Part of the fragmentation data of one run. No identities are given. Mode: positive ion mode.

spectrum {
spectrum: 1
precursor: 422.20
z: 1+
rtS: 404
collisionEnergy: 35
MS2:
(206.81,26),
(224.71,76),
(242.12,27),
(242.83,78),
(386.50,24),
(403.92,39),
(404.61,100)
}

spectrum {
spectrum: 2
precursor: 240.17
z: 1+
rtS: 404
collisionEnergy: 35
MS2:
(221.83,2),
(239.85,100)
}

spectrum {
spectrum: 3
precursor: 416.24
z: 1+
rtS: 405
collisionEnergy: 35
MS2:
(253.87,11),
(254.98,2),
(398.29,1),
(415.93,100)
}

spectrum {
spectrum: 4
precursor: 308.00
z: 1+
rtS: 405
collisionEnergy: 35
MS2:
(265.74,3),
(279.84,1),
(289.82,1),
(290.88,1),
(307.75,100)
}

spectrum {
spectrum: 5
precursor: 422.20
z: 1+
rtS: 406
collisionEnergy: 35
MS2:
(206.90,22),
(224.19,7),
(224.80,54),
(242.07,14),
(242.68,59),
(386.65,14),
(404.48,100)
}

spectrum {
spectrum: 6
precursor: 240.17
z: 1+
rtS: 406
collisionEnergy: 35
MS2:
(221.89,2),
(239.91,100)
}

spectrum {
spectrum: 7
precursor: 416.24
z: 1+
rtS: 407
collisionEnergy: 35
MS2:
(253.90,12),
(254.99,3),
(416.01,100)
}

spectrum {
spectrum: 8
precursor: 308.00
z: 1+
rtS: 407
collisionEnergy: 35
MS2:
(265.62,3),
(279.80,1),
(289.76,1),
(307.75,100)
}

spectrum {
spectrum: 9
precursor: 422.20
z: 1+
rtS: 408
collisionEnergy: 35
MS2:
(206.85,34),
(224.59,87),
(242.53,89),
(386.20,9),
(386.89,11),
(403.81,25),
(404.51,100)
}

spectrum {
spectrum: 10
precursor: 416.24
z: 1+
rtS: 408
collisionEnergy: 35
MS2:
(236.04,1),
(253.89,13),
(254.90,3),
(415.97,100)
}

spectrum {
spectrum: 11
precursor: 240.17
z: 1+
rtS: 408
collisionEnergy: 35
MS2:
(221.95,2),
(239.91,100)
}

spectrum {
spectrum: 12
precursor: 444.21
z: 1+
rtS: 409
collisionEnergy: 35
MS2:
(246.77,55),
(264.60,5),
(407.99,45),
(408.61,100),
(425.99,4),
(426.68,6),
(443.88,13)
}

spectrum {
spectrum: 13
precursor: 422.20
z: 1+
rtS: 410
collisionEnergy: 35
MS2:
(206.89,33),
(224.60,83),
(242.57,79),
(386.66,18),
(403.82,20),
(404.54,100)
}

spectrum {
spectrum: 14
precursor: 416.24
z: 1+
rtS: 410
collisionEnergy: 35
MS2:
(253.90,14),
(255.07,2),
(415.97,100)
}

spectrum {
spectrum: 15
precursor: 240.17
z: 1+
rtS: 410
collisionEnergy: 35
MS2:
(221.92,2),
(239.83,100)
}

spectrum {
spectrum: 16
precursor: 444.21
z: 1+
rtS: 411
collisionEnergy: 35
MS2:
(246.68,47),
(407.17,5),
(407.82,7),
(408.52,100),
(443.94,14)
}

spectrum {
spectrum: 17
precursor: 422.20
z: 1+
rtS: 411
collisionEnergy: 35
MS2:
(206.81,35),
(224.62,88),
(242.01,12),
(242.66,69),
(385.98,5),
(386.68,14),
(403.76,16),
(404.51,100)
}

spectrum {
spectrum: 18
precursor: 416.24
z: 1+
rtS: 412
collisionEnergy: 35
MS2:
(253.96,15),
(254.95,3),
(415.98,100)
}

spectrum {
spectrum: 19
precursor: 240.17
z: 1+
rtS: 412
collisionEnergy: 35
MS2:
(221.90,2),
(239.84,100)
}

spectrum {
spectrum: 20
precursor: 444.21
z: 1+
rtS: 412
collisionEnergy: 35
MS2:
(246.13,6),
(246.73,52),
(407.84,25),
(408.53,100),
(425.96,4),
(426.78,5),
(443.83,21)
}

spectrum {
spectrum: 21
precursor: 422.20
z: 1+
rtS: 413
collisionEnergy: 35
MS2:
(206.85,35),
(224.63,88),
(242.53,80),
(386.00,5),
(386.72,13),
(403.72,11),
(404.47,100)
}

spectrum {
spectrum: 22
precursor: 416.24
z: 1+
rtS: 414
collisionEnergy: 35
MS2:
(253.94,14),
(255.02,3),
(416.02,100)
}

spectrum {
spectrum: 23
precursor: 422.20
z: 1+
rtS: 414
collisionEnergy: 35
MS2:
(206.83,12),
(207.82,20),
(224.67,30),
(225.68,42),
(242.07,5),
(242.79,29),
(243.66,32),
(387.63,17),
(405.41,100)
}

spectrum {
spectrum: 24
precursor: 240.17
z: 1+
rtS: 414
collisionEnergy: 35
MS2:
(194.84,1),
(221.85,2),
(222.88,1),
(239.86,100)
}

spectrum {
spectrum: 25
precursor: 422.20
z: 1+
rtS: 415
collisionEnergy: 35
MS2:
(206.83,40),
(224.69,92),
(242.56,74),
(386.63,16),
(403.44,6),
(404.44,100)
}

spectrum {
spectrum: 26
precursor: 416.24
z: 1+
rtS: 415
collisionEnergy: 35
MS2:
(253.88,16),
(254.98,3),
(415.96,100)
}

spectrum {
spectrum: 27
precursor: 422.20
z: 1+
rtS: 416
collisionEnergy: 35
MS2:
(206.79,11),
(207.79,22),
(224.71,28),
(225.74,44),
(242.77,26),
(243.68,35),
(386.85,4),
(387.66,12),
(405.51,100)
}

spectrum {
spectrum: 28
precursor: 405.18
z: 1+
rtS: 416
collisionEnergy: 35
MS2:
(150.85,4),
(181.78,8),
(206.86,15),
(224.65,51),
(225.74,23),
(242.62,21),
(314.80,7),
(340.65,4),
(341.54,8),
(350.95,4),
(351.80,5),
(358.97,10),
(368.80,7),
(385.95,13),
(386.72,100),
(387.58,19),
(388.27,5),
(404.93,92)
}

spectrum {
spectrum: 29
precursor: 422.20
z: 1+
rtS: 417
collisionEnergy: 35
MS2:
(206.78,45),
(224.28,20),
(224.89,77),
(241.90,9),
(242.57,62),
(386.68,15),
(403.55,12),
(404.49,100)
}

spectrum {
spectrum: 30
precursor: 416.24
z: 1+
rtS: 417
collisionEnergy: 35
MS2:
(253.88,16),
(254.93,3),
(416.00,100)
}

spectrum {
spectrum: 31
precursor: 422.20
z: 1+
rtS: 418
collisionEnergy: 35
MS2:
(206.81,20),
(207.82,23),
(224.07,6),
(224.84,38),
(225.66,44),
(241.93,5),
(242.70,22),
(243.69,36),
(387.16,10),
(387.83,6),
(404.49,9),
(405.44,100)
}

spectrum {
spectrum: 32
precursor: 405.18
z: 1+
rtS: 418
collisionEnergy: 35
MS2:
(154.89,3),
(164.84,7),
(181.79,4),
(202.06,3),
(206.81,11),
(208.33,3),
(224.08,9),
(224.69,20),
(225.64,17),
(242.55,18),
(282.07,3),
(288.89,3),
(306.16,3),
(341.67,3),
(359.08,5),
(359.98,7),
(368.98,6),
(369.68,3),
(384.60,3),
(386.80,68),
(387.68,25),
(396.70,7),
(404.89,100)
}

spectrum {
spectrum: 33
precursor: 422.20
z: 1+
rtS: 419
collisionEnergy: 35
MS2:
(206.83,51),
(224.66,100),
(242.52,62),
(368.76,4),
(386.65,13),
(403.73,16),
(404.51,89)
}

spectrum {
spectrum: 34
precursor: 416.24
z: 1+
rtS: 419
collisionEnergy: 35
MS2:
(253.90,19),
(255.02,3),
(415.93,100)
}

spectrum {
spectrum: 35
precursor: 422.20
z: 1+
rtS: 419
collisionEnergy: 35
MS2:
(206.82,18),
(207.83,27),
(224.08,5),
(224.74,33),
(225.72,55),
(242.68,23),
(243.53,31),
(386.82,4),
(387.70,13),
(404.20,5),
(405.41,100)
}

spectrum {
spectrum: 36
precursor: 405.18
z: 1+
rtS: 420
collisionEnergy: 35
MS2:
(181.64,5),
(204.68,5),
(206.78,9),
(224.58,42),
(225.71,20),
(242.58,15),
(341.86,14),
(345.20,7),
(358.99,7),
(359.89,8),
(384.50,5),
(385.75,7),
(386.78,97),
(387.75,13),
(400.09,4),
(404.88,100)
}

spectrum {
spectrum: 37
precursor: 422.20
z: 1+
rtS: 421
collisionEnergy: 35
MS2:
(206.84,50),
(224.66,100),
(242.00,13),
(242.69,40),
(368.68,4),
(386.61,14),
(403.56,11),
(404.44,85)
}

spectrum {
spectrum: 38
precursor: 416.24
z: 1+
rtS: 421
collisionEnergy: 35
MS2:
(253.87,22),
(254.99,1),
(273.82,1),
(415.94,100)
}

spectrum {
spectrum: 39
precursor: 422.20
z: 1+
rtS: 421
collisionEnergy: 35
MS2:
(206.81,22),
(207.82,37),
(224.60,47),
(225.64,71),
(242.12,10),
(242.76,19),
(243.52,33),
(369.75,4),
(386.79,6),
(387.50,12),
(404.40,14),
(405.41,100)
}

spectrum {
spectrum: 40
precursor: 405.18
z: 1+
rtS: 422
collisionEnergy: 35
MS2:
(122.48,3),
(148.75,4),
(160.79,3),
(176.81,3),
(194.84,3),
(206.84,8),
(224.67,55),
(225.71,19),
(226.80,6),
(242.56,10),
(256.92,3),
(260.42,3),
(275.09,5),
(280.94,3),
(282.78,3),
(286.88,3),
(303.91,4),
(307.09,3),
(338.68,3),
(341.74,13),
(358.83,4),
(359.66,7),
(368.29,4),
(369.30,9),
(384.90,9),
(386.43,52),
(387.26,57),
(404.90,100)
}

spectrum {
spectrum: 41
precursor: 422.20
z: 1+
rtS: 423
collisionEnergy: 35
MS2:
(206.78,46),
(224.63,100),
(241.77,6),
(242.58,42),
(386.64,13),
(403.79,16),
(404.56,67)
}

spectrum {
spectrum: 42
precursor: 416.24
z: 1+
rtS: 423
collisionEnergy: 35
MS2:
(253.93,21),
(254.95,2),
(273.87,1),
(397.99,1),
(415.97,100)
}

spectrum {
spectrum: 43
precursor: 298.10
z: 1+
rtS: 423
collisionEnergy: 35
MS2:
(135.73,8),
(162.82,1),
(279.80,1),
(297.82,100)
}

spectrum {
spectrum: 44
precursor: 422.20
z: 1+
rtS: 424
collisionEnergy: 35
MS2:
(206.84,24),
(207.82,34),
(224.65,52),
(225.64,80),
(242.48,28),
(243.58,41),
(369.96,5),
(381.68,6),
(386.94,7),
(387.73,16),
(404.76,28),
(405.45,100)
}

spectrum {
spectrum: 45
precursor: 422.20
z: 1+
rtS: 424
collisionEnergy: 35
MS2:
(206.90,48),
(224.62,100),
(241.80,7),
(242.58,37),
(386.51,15),
(403.51,9),
(404.47,75)
}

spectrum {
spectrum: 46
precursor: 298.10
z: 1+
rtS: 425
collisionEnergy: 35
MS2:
(135.80,10),
(162.77,1),
(297.81,100)
}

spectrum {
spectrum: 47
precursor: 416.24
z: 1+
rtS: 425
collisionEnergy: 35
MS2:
(253.93,19),
(254.96,2),
(273.91,1),
(397.97,1),
(416.00,100)
}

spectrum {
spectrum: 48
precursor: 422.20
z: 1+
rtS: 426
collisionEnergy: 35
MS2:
(206.84,23),
(207.80,32),
(224.08,5),
(224.70,39),
(225.66,63),
(242.68,24),
(243.60,24),
(369.61,4),
(386.64,4),
(387.53,14),
(404.10,8),
(405.50,100)
}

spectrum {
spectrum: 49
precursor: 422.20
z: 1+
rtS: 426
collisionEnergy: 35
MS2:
(206.85,50),
(224.65,100),
(241.89,7),
(242.54,37),
(368.66,4),
(386.66,11),
(403.45,8),
(404.43,78)
}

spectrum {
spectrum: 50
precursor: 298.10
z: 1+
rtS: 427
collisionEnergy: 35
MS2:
(135.69,10),
(162.75,2),
(297.82,100)
}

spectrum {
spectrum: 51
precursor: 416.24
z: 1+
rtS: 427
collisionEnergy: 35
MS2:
(253.93,18),
(255.04,2),
(273.90,1),
(398.06,1),
(415.93,100)
}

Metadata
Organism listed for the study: Solanum lycopersicum
MS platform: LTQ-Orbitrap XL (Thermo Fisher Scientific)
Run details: cultivar: Micro-Tom; ecotype: Micro-Tom; tissue: fruit
Data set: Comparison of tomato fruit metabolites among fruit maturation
